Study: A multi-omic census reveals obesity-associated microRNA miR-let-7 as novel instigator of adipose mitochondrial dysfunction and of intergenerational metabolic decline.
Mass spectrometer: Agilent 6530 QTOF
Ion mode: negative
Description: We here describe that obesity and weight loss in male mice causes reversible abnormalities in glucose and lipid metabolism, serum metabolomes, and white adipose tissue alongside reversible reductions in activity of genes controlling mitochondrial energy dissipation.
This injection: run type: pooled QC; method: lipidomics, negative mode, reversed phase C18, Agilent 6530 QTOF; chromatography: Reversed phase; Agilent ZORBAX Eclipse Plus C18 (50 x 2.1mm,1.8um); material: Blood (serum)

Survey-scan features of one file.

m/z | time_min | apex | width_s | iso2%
422.138 | 0.15 | 1.7e3 | 2 | -
197.053 | 0.15 | 1.4e3 | 13 | -
306.028 | 0.15 | 1.3e3 | 4 | -
221.020 | 0.18 | 1.5e3 | 5 | -
221.015 | 0.21 | 1.3e3 | 9 | -
253.034 | 0.22 | 1.3e3 | 4 | -
422.144 | 0.23 | 1.5e3 | 8 | -
146.974 | 0.23 | 2.1e3 | 10 | -
482.156 | 0.24 | 1.5e3 | 3 | -
155.005 | 0.24 | 1.5e3 | 5 | -
113.074 | 0.25 | 2.8e3 | 26 | -
283.042 | 0.25 | 1.6e3 | 5 | -
301.006 | 0.26 | 2.4e3 | 5 | -
306.032 | 0.26 | 1.6e3 | 8 | -
303.004 | 0.26 | 1.3e3 | 8 | -
376.102 | 0.27 | 2.0e3 | 3 | -
121.038 | 0.27 | 1.3e3 | 2 | -
300.011 | 0.28 | 1.3e3 | 4 | -
255.015 | 0.28 | 1.9e3 | 4 | -
928.832 | 0.30 | 2.9e3 | 4 | -
1648.983 | 0.34 | 2.1e3 | 28 | -
240.978 | 0.76 | 1.3e3 | 5 | -
621.003 | 0.76 | 1.3e3 | 5 | -
482.158 | 0.76 | 1.1e3 | 4 | -
441.252 | 0.76 | 1.1e3 | 4 | -
340.129 | 0.76 | 1.2e3 | 6 | -
421.160 | 0.77 | 2.8e3 | 6 | -
871.517 | 0.77 | 2.6e3 | 3 | 51
939.585 | 0.77 | 1.9e3 | 2 | -
305.219 | 0.77 | 1.8e3 | 6 | -
132.871 | 0.77 | 1.7e3 | 5 | -
134.868 | 0.77 | 1.6e3 | 6 | -
423.155 | 0.77 | 1.4e3 | 4 | -
311.175 | 0.77 | 1.4e3 | 6 | -
376.108 | 0.77 | 1.3e3 | 5 | -
409.262 | 0.78 | 3.0e3 | 3 | -
217.126 | 0.78 | 2.5e3 | 6 | -
501.300 | 0.78 | 2.3e3 | 3 | -
313.082 | 0.78 | 2.3e3 | 3 | -
121.035 | 0.78 | 2.0e3 | 6 | -
